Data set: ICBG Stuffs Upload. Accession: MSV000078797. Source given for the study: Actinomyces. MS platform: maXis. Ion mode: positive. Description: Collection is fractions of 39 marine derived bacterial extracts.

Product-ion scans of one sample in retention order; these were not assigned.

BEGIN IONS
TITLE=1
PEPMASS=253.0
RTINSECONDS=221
53.0 23
133.1 21
142.1 24
152.9 22
157.2 26
170.0 23
173.4 24
194.5 26
198.9 77
216.9 58
224.4 23
234.9 100
236.9 26
253.0 36
END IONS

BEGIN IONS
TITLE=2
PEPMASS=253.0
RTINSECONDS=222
85.0 31
148.0 29
158.9 32
180.9 87
198.9 67
199.9 34
200.9 47
213.9 36
216.9 59
217.9 38
234.9 100
236.9 47
248.9 29
252.9 42
END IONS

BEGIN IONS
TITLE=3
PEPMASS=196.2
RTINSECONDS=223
91.1 52
92.1 33
93.1 35
96.1 36
103.1 31
105.1 100
107.1 45
117.1 51
121.0 40
121.1 35
131.1 42
139.0 38
175.0 72
196.2 47
END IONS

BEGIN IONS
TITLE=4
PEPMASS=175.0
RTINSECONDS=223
98.0 33
117.0 19
123.0 17
126.3 26
127.7 24
132.0 17
134.0 24
134.9 17
139.0 72
139.5 19
143.9 20
156.0 20
157.0 34
175.0 100
END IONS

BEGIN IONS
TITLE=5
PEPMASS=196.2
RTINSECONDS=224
51.0 25
77.6 22
92.1 22
104.1 25
117.1 27
121.0 67
122.9 30
136.1 23
139.0 52
157.0 84
157.0 23
160.9 21
175.0 100
196.2 22
END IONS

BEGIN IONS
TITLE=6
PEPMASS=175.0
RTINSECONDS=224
58.9 59
73.0 58
104.1 56
107.0 53
116.9 65
121.0 53
134.0 53
139.0 100
146.0 54
155.5 59
157.0 75
159.0 54
165.0 55
175.0 87
END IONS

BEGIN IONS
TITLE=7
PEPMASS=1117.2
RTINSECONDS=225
53.3 19
56.4 13
96.1 14
118.8 13
161.1 14
175.7 14
178.0 13
186.6 13
195.1 16
196.2 100
197.2 15
197.2 19
198.2 35
1045.7 14
END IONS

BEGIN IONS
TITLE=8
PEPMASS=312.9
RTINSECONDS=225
175.4 37
180.9 34
224.4 37
234.4 39
247.4 36
258.9 100
263.4 42
268.8 38
276.9 46
278.9 34
293.1 43
294.9 36
297.0 37
312.9 43
END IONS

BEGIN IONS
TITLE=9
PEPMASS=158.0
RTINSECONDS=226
89.0 100
90.0 58
106.9 65
107.0 63
107.5 60
108.0 37
115.9 41
116.0 48
121.0 38
125.0 48
128.9 50
134.0 74
134.9 53
143.0 62
END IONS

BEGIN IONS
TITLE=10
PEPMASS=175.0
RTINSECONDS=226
115.1 31
116.0 71
125.0 30
127.9 37
134.0 34
134.9 31
139.0 47
141.0 40
152.0 32
153.0 48
157.0 41
157.0 31
158.0 30
175.0 100
END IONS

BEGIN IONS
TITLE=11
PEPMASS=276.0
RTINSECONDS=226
95.2 26
116.9 32
135.0 27
168.9 30
171.0 24
178.6 36
194.9 35
198.9 89
212.9 24
216.9 40
224.9 26
235.0 100
243.9 27
253.0 39
END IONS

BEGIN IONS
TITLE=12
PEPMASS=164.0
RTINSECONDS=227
45.7 39
98.0 68
107.0 46
107.2 33
116.0 100
116.9 57
117.9 49
125.0 45
134.0 95
134.9 37
143.0 71
158.0 49
160.1 40
163.9 49
END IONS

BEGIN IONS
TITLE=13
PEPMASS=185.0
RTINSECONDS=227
46.5 23
90.0 20
98.0 20
107.0 38
116.0 75
121.9 23
125.0 100
134.0 49
134.9 23
135.0 46
152.0 24
157.0 23
173.0 21
175.0 36
END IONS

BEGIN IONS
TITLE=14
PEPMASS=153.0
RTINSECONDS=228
110.0 29
116.9 30
134.9 100
END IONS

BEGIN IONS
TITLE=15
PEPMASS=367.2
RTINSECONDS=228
111.1 32
146.1 41
153.1 39
155.8 31
159.1 48
159.1 48
179.1 36
198.1 45
283.1 39
296.1 100
297.2 60
298.2 39
311.2 36
367.2 50
END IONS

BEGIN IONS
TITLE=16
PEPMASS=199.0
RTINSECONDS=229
69.8 19
92.6 26
121.0 54
123.0 19
139.0 100
140.0 39
141.0 28
157.0 69
159.0 22
170.1 19
175.0 62
176.0 25
177.0 34
195.0 42
END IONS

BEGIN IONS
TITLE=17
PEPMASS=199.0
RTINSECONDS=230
71.4 27
89.5 26
98.1 32
122.9 46
124.0 27
125.0 26
139.0 78
140.0 26
141.0 72
147.0 31
151.0 41
157.0 49
157.0 67
175.0 100
END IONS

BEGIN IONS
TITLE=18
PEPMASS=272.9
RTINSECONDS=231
131.6 60
168.9 66
176.9 53
178.9 58
180.9 62
185.9 54
186.9 59
188.9 69
198.9 92
204.9 57
217.0 100
234.9 97
235.0 57
242.9 72
END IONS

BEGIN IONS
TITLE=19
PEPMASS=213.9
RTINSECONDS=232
89.0 56
98.0 50
107.5 51
116.5 52
125.0 100
134.0 88
139.0 50
143.0 60
153.0 50
155.0 57
160.9 56
164.0 54
173.0 52
176.0 50
END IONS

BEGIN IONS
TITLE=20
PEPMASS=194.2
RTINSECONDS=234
104.1 40
105.1 42
108.5 44
116.1 42
117.1 58
118.1 45
128.1 53
130.1 42
132.1 58
146.1 87
160.1 100
164.0 45
175.0 40
176.1 85
END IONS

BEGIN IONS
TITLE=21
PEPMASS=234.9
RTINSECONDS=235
67.7 44
98.8 46
128.0 58
134.6 60
159.0 46
159.9 47
176.9 44
186.9 50
196.9 50
215.0 47
216.9 82
228.0 45
231.9 50
235.0 100
END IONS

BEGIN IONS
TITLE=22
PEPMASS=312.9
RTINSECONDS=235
127.6 33
168.9 37
201.0 35
206.3 32
206.9 38
211.2 35
217.1 34
236.9 31
258.9 45
260.9 34
276.9 81
280.2 34
294.9 100
306.6 34
END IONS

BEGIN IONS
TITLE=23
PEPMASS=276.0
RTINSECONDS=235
51.1 34
134.9 58
135.1 34
160.9 34
166.1 42
180.9 54
186.9 62
190.1 34
194.9 42
198.9 100
199.9 33
222.9 44
235.0 99
253.0 47
END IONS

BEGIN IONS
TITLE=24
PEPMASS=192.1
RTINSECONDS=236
115.1 100
116.1 59
116.9 28
118.1 50
127.1 30
128.1 58
129.1 34
132.1 43
132.1 57
134.9 30
141.1 53
153.0 41
158.1 33
174.1 41
END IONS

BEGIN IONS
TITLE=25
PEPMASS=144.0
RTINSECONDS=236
98.0 57
98.0 39
110.1 4
116.0 32
116.5 43
117.0 38
125.0 39
134.0 100
134.9 30
135.8 25
END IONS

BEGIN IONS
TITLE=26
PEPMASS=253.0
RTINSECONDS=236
130.1 21
139.0 26
146.0 18
157.0 19
158.3 21
164.0 18
193.2 20
198.9 75
199.9 21
216.9 42
223.6 19
233.0 19
234.9 100
252.9 24
END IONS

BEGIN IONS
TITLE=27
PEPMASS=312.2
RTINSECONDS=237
98.1 32
100.1 43
120.1 60
141.1 71
183.1 100
190.6 50
194.1 39
195.1 30
200.1 72
222.9 30
224.1 48
237.1 43
240.2 36
294.9 48
END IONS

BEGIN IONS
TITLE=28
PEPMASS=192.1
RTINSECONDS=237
68.6 41
103.1 48
105.1 84
115.1 100
116.1 50
117.1 61
129.1 42
130.1 49
132.1 42
133.4 42
134.9 48
137.0 49
141.1 44
153.0 46
END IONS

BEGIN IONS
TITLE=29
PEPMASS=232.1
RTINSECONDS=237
63.9 50
65.2 51
88.5 50
91.1 86
105.1 50
120.1 53
133.1 100
136.1 54
169.5 53
194.5 51
195.9 54
212.9 84
216.9 60
223.1 52
END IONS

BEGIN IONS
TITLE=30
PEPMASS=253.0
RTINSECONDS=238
49.6 23
84.8 26
97.8 23
107.4 22
124.3 23
157.0 23
167.4 24
168.1 25
180.9 36
198.9 67
216.9 37
221.9 22
234.9 100
236.0 22
END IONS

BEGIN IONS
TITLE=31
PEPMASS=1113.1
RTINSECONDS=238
61.7 33
112.8 25
116.1 27
129.1 30
131.1 26
174.1 33
175.1 29
176.2 38
192.1 100
192.5 41
193.1 28
195.1 28
196.2 31
532.7 28
END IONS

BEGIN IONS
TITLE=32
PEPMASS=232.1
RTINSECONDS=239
91.1 92
93.1 44
95.1 48
104.1 43
105.1 100
117.1 51
119.1 82
121.1 48
131.1 41
133.1 51
157.1 36
185.9 47
212.9 45
232.1 37
END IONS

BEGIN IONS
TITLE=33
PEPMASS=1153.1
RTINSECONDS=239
57.3 8
68.3 8
103.1 7
118.5 7
131.7 7
178.2 9
197.5 10
228.5 8
232.1 100
233.2 20
234.1 57
234.2 7
235.1 7
370.3 9
END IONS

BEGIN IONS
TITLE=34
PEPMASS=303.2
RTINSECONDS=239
61.3 47
109.8 48
112.1 53
142.1 44
196.9 51
212.9 52
225.1 50
228.9 50
230.9 47
245.9 100
263.9 98
281.9 53
296.1 46
300.8 51
END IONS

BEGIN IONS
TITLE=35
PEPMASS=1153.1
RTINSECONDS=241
72.8 12
107.5 10
161.1 14
178.2 12
196.2 19
197.1 10
197.2 14
230.1 12
232.1 100
232.2 27
233.2 15
234.0 12
234.1 26
235.1 23
END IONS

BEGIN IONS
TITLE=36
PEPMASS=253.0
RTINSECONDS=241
129.5 23
157.0 24
167.9 38
180.1 24
183.9 39
195.7 24
198.9 59
200.9 30
200.9 38
207.1 26
216.9 100
235.0 79
253.0 23
253.0 23
END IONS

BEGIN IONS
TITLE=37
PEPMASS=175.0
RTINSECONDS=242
69.0 44
117.9 51
120.9 44
125.0 100
127.3 54
134.0 42
136.9 50
139.0 88
140.0 91
151.0 42
156.4 42
157.0 44
158.0 48
175.0 84
END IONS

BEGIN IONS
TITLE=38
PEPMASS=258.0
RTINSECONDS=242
134.9 60
181.0 53
183.9 58
198.9 72
200.9 74
212.9 62
215.0 57
218.9 100
219.0 62
234.9 62
236.9 92
248.4 63
253.0 83
255.0 95
END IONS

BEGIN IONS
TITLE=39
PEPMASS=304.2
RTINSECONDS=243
95.1 58
101.1 56
140.2 55
141.1 74
152.1 58
163.1 55
170.6 100
191.1 66
195.1 61
195.1 87
222.1 60
233.9 63
258.9 65
263.9 71
END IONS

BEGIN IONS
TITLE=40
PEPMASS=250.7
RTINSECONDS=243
59.2 24
94.1 21
105.0 26
132.1 21
134.9 22
157.0 24
162.9 22
180.9 25
198.9 22
201.0 37
216.9 33
234.9 100
235.0 25
235.9 22
END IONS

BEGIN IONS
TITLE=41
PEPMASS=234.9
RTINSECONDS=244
124.5 35
129.0 39
146.0 32
160.9 31
162.1 31
168.9 47
180.9 33
182.0 32
183.9 30
197.0 43
198.9 100
208.9 31
212.9 31
235.0 80
END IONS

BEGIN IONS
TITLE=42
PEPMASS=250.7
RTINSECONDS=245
106.1 43
118.9 44
130.1 47
136.8 59
139.1 45
163.9 41
176.9 45
180.9 65
185.1 43
198.9 44
216.9 100
217.0 64
226.4 43
235.0 55
END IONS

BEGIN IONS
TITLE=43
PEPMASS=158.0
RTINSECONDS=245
57.7 38
89.0 37
98.0 39
100.0 42
107.0 37
114.0 41
116.0 100
116.5 45
116.9 36
125.0 78
125.5 52
134.0 38
134.9 48
139.0 79
END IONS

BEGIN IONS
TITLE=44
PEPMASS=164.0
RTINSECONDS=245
89.0 56
107.0 100
116.0 44
118.0 69
125.0 44
125.5 51
134.0 57
135.0 44
135.0 52
139.0 44
143.0 51
149.1 47
157.0 47
164.0 52
END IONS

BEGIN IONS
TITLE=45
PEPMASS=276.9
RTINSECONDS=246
67.7 22
90.8 23
113.1 28
120.1 29
134.9 34
153.0 27
177.9 25
197.1 24
198.9 37
208.9 22
216.9 51
235.0 100
246.4 25
277.2 24
END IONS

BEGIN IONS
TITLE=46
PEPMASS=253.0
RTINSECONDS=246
97.0 34
104.0 27
121.0 28
132.0 30
140.0 24
185.1 24
197.9 25
198.9 100
216.9 53
218.9 25
221.9 29
235.0 76
237.0 27
253.0 25
END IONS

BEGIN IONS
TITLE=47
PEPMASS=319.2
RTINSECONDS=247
99.1 37
113.1 49
114.1 74
120.1 71
139.1 56
141.1 77
163.1 37
167.1 46
183.1 72
190.6 100
195.1 82
200.1 46
237.1 65
240.1 27
END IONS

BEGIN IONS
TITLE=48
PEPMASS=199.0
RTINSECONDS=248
49.2 23
58.8 28
107.5 24
125.9 24
139.0 64
139.9 24
141.0 23
142.1 23
157.0 44
159.0 50
160.0 37
174.9 26
175.0 100
177.0 41
END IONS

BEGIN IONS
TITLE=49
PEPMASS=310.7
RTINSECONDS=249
98.1 46
114.1 59
120.1 62
127.6 48
132.0 44
153.1 45
170.1 78
194.9 50
195.1 63
224.1 59
269.9 60
276.9 100
279.2 44
294.9 74
END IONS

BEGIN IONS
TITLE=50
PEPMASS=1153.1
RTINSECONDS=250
73.0 5
81.0 5
135.1 5
190.5 5
196.2 5
199.3 5
219.8 6
231.0 5
232.1 100
233.2 10
234.1 27
235.1 5
385.3 5
931.7 5
END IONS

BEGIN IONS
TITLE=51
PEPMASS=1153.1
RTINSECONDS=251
74.0 4
84.1 5
89.5 4
116.0 5
124.8 6
125.1 5
161.1 5
163.1 5
208.9 4
232.1 4
232.1 100
233.1 18
234.1 29
235.2 13
END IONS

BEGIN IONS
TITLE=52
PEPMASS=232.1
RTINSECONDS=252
91.1 61
95.0 22
95.1 23
105.1 100
107.1 45
109.1 41
117.1 32
119.1 71
133.1 29
141.0 22
161.1 25
186.9 25
196.2 23
216.9 20
END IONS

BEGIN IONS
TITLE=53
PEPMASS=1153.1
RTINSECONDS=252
65.1 5
68.8 5
93.9 6
103.0 4
136.4 5
161.1 8
167.1 6
197.4 5
232.1 100
233.1 34
233.2 9
234.1 27
235.2 10
1090.8 5
END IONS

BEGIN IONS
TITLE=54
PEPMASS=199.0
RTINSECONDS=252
51.3 24
81.5 24
116.9 24
121.0 37
139.0 63
139.0 24
140.0 27
141.0 54
157.0 100
159.0 48
168.1 29
175.0 58
176.0 62
177.0 32
END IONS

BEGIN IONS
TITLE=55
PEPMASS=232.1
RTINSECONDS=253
91.1 58
97.1 59
104.2 66
105.1 100
111.3 71
119.1 56
125.0 59
133.1 62
134.9 57
143.0 64
163.4 62
178.2 59
182.1 70
198.9 88
END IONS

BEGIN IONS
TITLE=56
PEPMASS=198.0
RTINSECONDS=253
105.1 37
117.9 37
120.6 41
121.0 92
123.0 34
125.8 41
138.0 39
139.0 58
141.0 50
157.0 100
159.0 100
167.1 34
175.0 91
177.0 62
END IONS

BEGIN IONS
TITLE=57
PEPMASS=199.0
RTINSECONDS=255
56.0 23
121.0 63
139.0 40
140.0 31
141.0 49
142.0 25
153.0 24
155.0 36
157.0 100
165.5 24
175.0 53
176.0 25
177.0 24
181.0 27
END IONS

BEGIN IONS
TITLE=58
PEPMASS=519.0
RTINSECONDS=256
135.7 73
147.1 65
151.0 79
190.6 76
282.6 90
326.4 100
399.9 66
405.0 85
407.1 66
420.5 82
433.9 92
449.7 77
458.9 92
517.3 68
END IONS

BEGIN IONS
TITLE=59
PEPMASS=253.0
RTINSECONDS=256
127.5 27
132.9 28
138.9 25
175.0 27
178.9 29
180.9 34
198.9 47
213.0 25
216.9 60
223.1 25
234.9 100
237.0 39
239.9 33
253.0 72
END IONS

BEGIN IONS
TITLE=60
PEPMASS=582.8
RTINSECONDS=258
116.1 66
143.1 55
143.1 91
155.1 77
161.1 50
171.1 100
217.2 40
228.1 40
229.2 84
237.1 43
256.3 40
286.2 59
338.2 45
381.8 40
END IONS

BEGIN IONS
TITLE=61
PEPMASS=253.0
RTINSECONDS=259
66.5 33
92.1 33
160.9 32
175.0 35
198.9 100
199.9 36
200.9 31
208.9 41
216.9 69
217.7 32
218.9 32
234.9 80
235.9 34
252.9 94
END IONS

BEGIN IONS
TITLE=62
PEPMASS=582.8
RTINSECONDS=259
80.4 31
143.1 51
143.1 73
144.1 49
155.1 68
155.1 31
171.1 66
197.1 32
229.2 100
237.1 39
256.2 56
286.2 42
383.2 43
498.3 31
END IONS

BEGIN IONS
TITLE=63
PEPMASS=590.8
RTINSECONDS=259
48.6 42
143.1 65
171.1 92
230.2 44
270.2 40
286.2 69
357.7 44
398.2 50
407.1 43
428.9 47
452.2 55
454.2 43
505.7 100
506.8 47
END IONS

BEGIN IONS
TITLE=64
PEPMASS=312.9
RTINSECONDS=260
62.7 37
69.4 32
100.1 31
151.1 36
182.1 31
219.9 31
238.1 32
250.9 36
260.9 32
269.9 31
272.1 34
276.9 100
287.9 31
312.9 44
END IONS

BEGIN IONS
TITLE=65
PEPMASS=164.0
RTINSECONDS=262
52.9 33
89.5 38
98.0 100
98.5 28
105.0 33
107.0 41
116.9 33
123.0 46
125.0 35
134.0 89
143.0 41
143.9 32
146.0 46
154.9 37
END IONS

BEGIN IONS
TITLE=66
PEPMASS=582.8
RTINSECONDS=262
143.1 85
144.1 48
155.1 41
165.1 42
171.1 100
189.1 41
226.1 45
267.0 46
329.2 43
367.1 43
405.3 46
423.8 43
497.1 46
497.8 41
END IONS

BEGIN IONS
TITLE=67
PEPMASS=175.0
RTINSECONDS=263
89.0 52
99.0 39
99.3 33
116.9 35
121.0 35
122.9 50
125.0 45
134.9 38
136.9 44
139.0 100
141.0 46
157.0 36
159.1 42
175.0 90
END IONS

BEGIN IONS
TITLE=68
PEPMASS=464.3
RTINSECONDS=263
132.1 53
175.1 67
195.1 100
220.1 65
237.1 52
237.1 54
240.2 69
243.1 58
270.9 62
272.3 62
308.9 52
322.9 57
379.8 54
410.8 57
END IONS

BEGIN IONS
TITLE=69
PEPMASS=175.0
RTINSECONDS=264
64.6 37
120.9 41
130.1 64
134.0 64
134.9 42
136.4 42
139.0 70
143.0 40
153.0 39
157.0 48
159.0 100
164.0 57
165.1 42
175.0 70
END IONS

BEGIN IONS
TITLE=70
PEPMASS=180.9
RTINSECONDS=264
92.1 38
97.1 43
98.0 51
107.1 49
121.0 44
125.5 47
136.1 100
137.1 54
137.1 42
141.0 43
158.9 42
162.1 49
164.1 45
179.1 52
END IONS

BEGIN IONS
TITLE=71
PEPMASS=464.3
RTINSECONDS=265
112.1 22
113.1 16
120.1 20
140.1 16
141.1 26
153.1 16
183.1 19
194.1 20
195.1 100
196.1 18
211.2 18
237.1 90
273.2 19
299.2 49
END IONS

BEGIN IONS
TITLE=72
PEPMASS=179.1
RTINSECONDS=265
45.0 40
46.0 38
90.7 46
97.1 35
115.0 33
123.6 37
132.1 32
136.1 64
137.1 45
137.1 48
149.1 32
149.1 39
157.0 46
164.1 100
END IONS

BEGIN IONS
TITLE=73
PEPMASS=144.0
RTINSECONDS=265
88.9 52
107.0 46
116.0 47
117.1 13
125.0 30
134.0 100
138.9 40
END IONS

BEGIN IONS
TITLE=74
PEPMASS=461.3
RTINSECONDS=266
112.1 25
141.1 37
152.1 24
183.1 22
194.1 44
195.1 100
211.2 19
222.1 21
237.1 80
240.1 19
273.2 17
282.2 37
299.2 81
331.1 20
END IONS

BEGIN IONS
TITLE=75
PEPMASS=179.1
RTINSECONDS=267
58.7 17
91.7 24
96.0 18
116.9 17
130.0 16
134.9 21
135.1 21
136.1 17
137.1 17
154.9 19
164.1 100
173.0 18
175.0 21
177.0 17
END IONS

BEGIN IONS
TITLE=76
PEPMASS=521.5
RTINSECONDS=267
120.0 55
129.1 54
132.1 54
226.2 62
292.1 53
314.9 54
320.5 56
337.2 63
341.1 58
395.5 65
399.4 53
410.1 57
413.9 100
518.7 55
END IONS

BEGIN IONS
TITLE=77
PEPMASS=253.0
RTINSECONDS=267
96.8 22
128.0 23
136.3 23
168.9 23
180.9 31
183.1 22
185.4 22
198.9 34
212.9 22
216.9 72
232.9 25
234.9 100
237.9 23
253.0 24
END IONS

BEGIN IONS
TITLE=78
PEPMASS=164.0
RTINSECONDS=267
45.1 84
96.7 87
103.0 92
107.0 85
116.9 77
117.0 95
119.9 77
125.0 100
134.0 75
135.0 89
146.0 92
153.0 87
155.0 74
162.0 92
END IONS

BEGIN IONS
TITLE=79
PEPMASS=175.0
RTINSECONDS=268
64.5 29
68.6 25
90.6 32
98.0 39
107.0 33
107.5 27
134.0 30
138.0 27
139.0 51
139.9 29
141.0 39
157.0 100
159.0 28
175.0 43
END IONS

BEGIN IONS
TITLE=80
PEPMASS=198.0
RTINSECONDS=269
57.0 25
109.6 29
121.0 63
122.9 36
134.9 24
138.8 25
139.0 40
139.0 47
141.0 52
157.0 100
165.8 27
167.0 27
175.0 75
177.0 38
END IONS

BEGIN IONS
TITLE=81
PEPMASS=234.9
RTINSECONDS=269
98.5 42
105.0 46
130.9 37
132.1 38
157.0 42
168.6 50
174.9 36
176.9 41
180.9 43
186.9 35
198.9 100
198.9 44
234.9 58
235.2 35
END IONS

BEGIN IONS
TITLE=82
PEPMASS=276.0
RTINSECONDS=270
52.9 24
181.1 24
183.2 26
198.9 36
199.9 46
201.0 25
208.9 23
216.9 47
228.9 33
235.0 100
235.9 23
236.0 24
253.0 42
260.0 31
END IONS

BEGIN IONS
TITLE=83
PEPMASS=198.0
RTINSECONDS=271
54.4 24
79.3 29
114.9 27
121.0 54
122.9 36
137.8 24
139.0 45
141.0 46
154.0 26
157.0 66
160.0 26
175.0 69
177.0 100
193.0 63
END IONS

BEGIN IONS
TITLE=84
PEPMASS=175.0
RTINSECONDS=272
95.3 38
98.7 47
103.0 39
107.1 45
116.9 62
117.9 36
134.0 37
135.0 37
139.0 55
143.0 45
144.0 39
157.0 47
173.0 40
175.0 100
END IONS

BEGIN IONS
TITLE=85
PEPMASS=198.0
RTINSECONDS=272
111.0 25
114.0 22
121.0 41
122.9 64
123.3 35
131.1 26
138.9 100
139.0 44
141.0 45
157.0 66
158.6 25
159.0 51
175.0 73
176.0 23
END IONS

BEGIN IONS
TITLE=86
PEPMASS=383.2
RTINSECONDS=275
181.1 46
194.2 32
198.1 32
215.1 65
227.1 35
232.0 32
241.1 100
242.1 41
245.5 31
254.9 31
266.9 31
269.2 77
270.2 70
312.2 64
END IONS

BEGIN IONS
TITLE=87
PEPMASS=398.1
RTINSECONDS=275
141.1 15
165.0 15
182.0 100
188.1 17
190.1 15
208.1 15
248.1 22
251.1 17
252.1 17
254.6 16
266.1 30
305.3 16
340.4 15
391.2 15
END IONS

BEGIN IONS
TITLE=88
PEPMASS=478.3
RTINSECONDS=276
133.2 70
183.1 54
211.1 54
219.1 61
235.2 76
237.1 54
251.2 64
295.7 54
313.2 100
343.4 59
388.9 67
390.9 61
391.2 58
434.8 56
END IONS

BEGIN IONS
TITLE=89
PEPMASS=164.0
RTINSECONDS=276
64.8 5
89.5 37
99.5 52
107.0 100
108.0 52
116.3 10
125.0 66
125.1 33
134.0 7
135.1 34
143.0 57
147.1 43
END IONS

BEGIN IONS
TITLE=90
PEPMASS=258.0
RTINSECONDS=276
146.0 38
159.0 55
165.5 38
168.9 39
189.0 41
198.9 100
199.0 38
200.9 41
212.9 47
216.9 59
218.9 50
234.9 79
235.0 40
236.9 80
END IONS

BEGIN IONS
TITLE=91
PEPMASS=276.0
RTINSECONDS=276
138.5 37
142.1 29
146.4 47
161.4 36
171.2 35
198.9 100
216.9 57
219.0 32
230.9 29
234.9 85
237.0 63
242.9 29
246.1 30
249.9 50
END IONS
